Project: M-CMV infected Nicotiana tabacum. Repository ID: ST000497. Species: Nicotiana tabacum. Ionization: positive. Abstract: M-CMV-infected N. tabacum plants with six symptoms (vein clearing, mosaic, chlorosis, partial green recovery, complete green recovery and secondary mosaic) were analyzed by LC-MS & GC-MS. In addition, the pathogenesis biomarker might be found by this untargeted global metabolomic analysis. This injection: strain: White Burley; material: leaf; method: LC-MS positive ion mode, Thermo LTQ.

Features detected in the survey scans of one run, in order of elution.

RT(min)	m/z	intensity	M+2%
5.87	925.0	2.3e4	-
5.87	490.4	2.2e4	-
5.87	884.9	2.0e4	-
5.87	882.6	1.9e4	-
5.87	839.1	1.9e4	-
5.87	928.7	1.7e4	-
5.87	445.6	1.6e4	-
5.87	799.9	1.6e4	-
5.87	923.9	1.5e4	-
5.87	999.5	1.5e4	-
5.87	530.4	1.3e4	-
5.87	366.5	1.3e4	-
5.88	518.4	5.9e4	-
5.88	903.8	5.4e4	-
5.88	827.7	3.7e4	-
5.88	523.6	3.7e4	-
5.88	322.4	3.4e4	-
5.88	671.6	2.0e4	-
5.88	660.5	1.8e4	-
5.88	788.7	1.7e4	-
5.88	239.3	1.6e4	-
5.88	914.4	1.6e4	-
5.88	323.5	1.5e4	-
5.88	469.6	1.5e4	-
5.88	536.0	1.5e4	-
5.88	864.8	1.4e4	-
5.88	974.9	1.3e4	-
5.88	717.0	1.3e4	-
5.88	978.8	1.2e4	-
5.89	881.0	6.1e4	-
5.89	775.9	5.4e4	-
5.89	786.7	4.6e4	-
5.89	916.3	4.4e4	-
5.89	785.7	4.1e4	-
5.89	834.7	3.9e4	-
5.89	908.7	3.3e4	-
5.89	934.5	2.9e4	-
5.89	160.3	2.3e4	-
5.89	891.7	2.0e4	-
5.89	900.8	1.9e4	-
5.89	636.4	1.6e4	-
5.89	748.9	1.3e4	-
5.90	666.4	4.3e4	-
5.90	362.3	3.2e4	-
5.90	367.5	3.0e4	-
5.90	877.9	2.5e4	-
5.90	869.8	2.5e4	-
5.90	664.0	2.2e4	-
5.90	300.4	2.1e4	-
5.90	825.8	1.8e4	-
5.90	534.4	1.6e4	-
5.91	295.3	2.6e4	-
5.91	692.6	1.5e4	-
5.91	641.8	2.5e4	-
5.91	902.0	2.5e4	-
5.91	703.5	2.0e4	-
5.91	992.6	1.7e4	-
5.91	919.7	1.6e4	-
5.91	615.9	1.6e4	-
5.91	617.7	1.5e4	-
5.91	431.7	1.4e4	-
5.91	986.6	1.3e4	-
5.91	912.6	1.3e4	-
5.91	894.6	1.3e4	-
5.92	917.4	3.0e4	-
5.92	544.5	2.7e4	-
5.92	852.9	1.9e4	-
5.92	856.8	1.8e4	-
5.92	302.3	1.5e4	-
5.92	940.6	1.4e4	-
5.92	921.9	1.4e4	-
5.93	598.8	5.3e4	-
5.93	967.8	3.2e4	-
5.93	645.8	2.9e4	-
5.93	833.9	1.7e4	-
5.93	581.6	1.5e4	-
5.93	638.4	5.6e4	-
5.93	653.6	5.5e4	19
5.93	567.5	5.5e4	-
5.93	674.4	2.8e4	-
5.93	679.7	2.5e4	-
5.93	549.7	1.8e4	-
5.93	432.4	1.5e4	-
5.93	437.5	1.4e4	-
5.93	743.7	1.3e4	-
5.94	295.8	2.6e4	-
5.94	637.7	2.6e4	-
5.94	310.4	2.2e4	-
5.94	621.5	2.1e4	-
5.94	846.1	1.5e4	-
5.94	644.1	1.5e4	-
5.94	288.4	1.4e4	-
5.94	914.0	1.3e4	-
5.95	879.5	6.5e4	-
5.95	907.6	4.0e4	-
5.95	685.6	2.4e4	-
5.95	901.7	2.0e4	-
5.95	90.2	1.9e4	-
5.95	926.8	1.7e4	-
5.95	744.5	1.3e4	-
5.96	975.7	4.1e4	-
5.96	787.8	3.0e4	-
5.96	311.4	2.5e4	-
5.96	884.9	1.7e4	-
5.96	216.3	1.6e4	-
5.96	704.7	1.5e4	-
5.96	189.2	1.4e4	-
5.96	226.4	1.4e4	-
5.96	922.8	1.3e4	-
5.96	955.7	1.3e4	-
5.96	663.7	5.5e4	-
5.96	808.7	5.4e4	-
5.96	807.6	5.1e4	-
5.96	789.9	4.7e4	-
5.96	666.6	4.5e4	-
5.96	815.8	4.1e4	-
5.96	785.8	3.9e4	-
5.96	664.6	3.8e4	-
5.96	853.9	3.7e4	-
5.96	818.5	2.3e4	-
5.96	764.6	2.1e4	-
5.96	826.2	2.0e4	-
5.96	928.4	1.9e4	-
5.96	623.8	1.8e4	-
5.96	930.4	1.5e4	-
5.96	640.5	1.5e4	-
5.96	899.7	1.4e4	-
5.96	966.7	1.3e4	-
5.96	858.8	1.2e4	-
5.97	376.2	7.1e4	-
5.97	381.4	6.3e4	-
5.97	680.3	6.3e4	-
5.97	784.7	4.0e4	-
5.97	665.7	3.8e4	-
5.97	940.0	3.6e4	-
5.97	306.4	3.3e4	-
5.97	369.4	2.4e4	-
5.97	122.2	2.3e4	-
5.97	660.4	2.2e4	-
5.97	907.0	2.1e4	-
5.97	745.6	1.8e4	-
5.97	939.3	1.7e4	-
5.97	893.6	1.6e4	-
5.97	673.8	1.4e4	-
5.97	927.7	1.3e4	-
5.97	840.5	1.3e4	-
5.97	987.9	1.3e4	-
5.97	687.6	1.3e4	-
5.98	666.4	4.6e4	-
5.98	824.4	3.1e4	-
5.98	682.7	2.0e4	-
5.98	615.6	1.9e4	-
5.98	896.7	1.4e4	-
5.98	641.6	1.3e4	-
5.99	961.8	7.2e4	27
5.99	667.5	3.6e4	-
5.99	775.4	1.8e4	-
5.99	694.8	1.7e4	-
5.99	548.5	1.6e4	-
5.99	819.5	1.3e4	-
5.99	597.7	1.3e4	-
5.99	689.7	2.5e4	-
5.99	934.3	2.1e4	-
5.99	846.8	1.4e4	-
5.99	592.5	1.3e4	-
6.00	956.5	2.9e4	-
6.00	783.5	2.3e4	-
6.00	295.0	2.1e4	-
6.00	866.3	2.0e4	-
6.01	310.4	6.5e4	-
6.01	407.7	4.7e4	-
6.01	934.8	2.5e4	-
6.01	406.5	2.5e4	-
6.01	684.5	2.3e4	-
6.01	614.7	2.0e4	-
6.01	332.4	2.0e4	-
6.01	932.8	1.9e4	-
6.01	531.5	1.6e4	-
6.01	782.6	2.8e4	-
6.01	866.8	1.5e4	-
6.01	491.6	1.4e4	-
6.01	964.8	1.3e4	-
6.02	688.5	5.2e4	-
6.02	693.7	3.7e4	-
6.02	770.4	2.8e4	-
6.02	776.9	2.0e4	-
6.02	642.3	1.7e4	-
6.02	944.3	1.6e4	-
6.02	566.9	1.3e4	-
6.03	371.4	3.1e4	-
6.03	591.6	2.8e4	-
6.03	613.8	2.7e4	-
6.03	271.3	1.9e4	-
6.03	718.4	1.7e4	-
6.03	585.8	1.4e4	-
6.03	273.4	1.4e4	-
6.03	569.1	1.3e4	-
6.03	929.0	1.3e4	-
6.03	449.2	5.2e4	-
6.03	341.6	2.9e4	-
